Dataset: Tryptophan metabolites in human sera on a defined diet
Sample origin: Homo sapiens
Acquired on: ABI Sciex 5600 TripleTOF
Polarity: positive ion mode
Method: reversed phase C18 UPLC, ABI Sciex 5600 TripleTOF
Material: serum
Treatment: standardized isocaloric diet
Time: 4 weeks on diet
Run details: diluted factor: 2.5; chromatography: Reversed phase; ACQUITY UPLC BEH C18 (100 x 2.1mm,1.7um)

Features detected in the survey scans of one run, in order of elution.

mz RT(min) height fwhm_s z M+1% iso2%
353.359 0.62 6.1e2 9 - - -
391.331 0.62 5.6e2 9 - - -
186.975 0.62 5.5e2 9 - - -
129.081 0.62 5.3e2 21 - - -
225.282 0.62 5.2e2 14 - - -
110.018 0.65 1.8e3 7 - - -
82.019 0.65 5.4e2 7 - - -
53.021 0.65 5.3e2 7 - - -
130.097 0.69 1.1e3 11 - - -
147.127 0.69 9.8e2 11 - - -
111.019 0.69 4.3e2 7 - - -
371.145 0.69 3.8e2 34 1 37 -
158.980 0.77 2.1e4 7 - - -
90.984 0.77 8.7e3 9 - - -
175.136 0.77 3.2e3 16 - - -
327.089 0.77 1.2e3 9 - - -
200.062 0.77 6.6e2 9 - - -
335.164 0.77 5.6e2 11 1 25 -
197.121 0.77 5.0e2 11 - - -
299.235 0.77 4.6e2 9 - - -
104.115 0.81 4.0e3 9 - - -
170.109 0.81 5.2e2 11 - - -
162.128 0.85 4.0e3 7 - - -
114.076 0.85 1.5e3 9 - - -
184.113 0.85 1.0e3 11 1 11 -
136.060 0.85 7.0e2 7 - - -
96.968 0.88 1.7e3 9 - - -
130.978 0.88 1.4e3 9 - - -
112.965 0.88 9.6e2 9 - - -
117.945 0.88 6.2e2 9 - - -
89.946 0.88 4.0e2 9 - - -
130.061 0.92 1.5e4 7 - - -
147.090 0.92 1.0e4 7 - - -
241.058 0.92 5.5e3 7 - - -
84.050 0.92 4.7e3 7 - - -
159.092 0.92 2.4e3 7 - - -
243.053 0.92 6.9e2 7 - - -
180.105 0.96 1.6e3 7 - - -
147.036 0.96 1.5e3 7 - - -
148.074 0.96 1.2e3 7 1 8 -
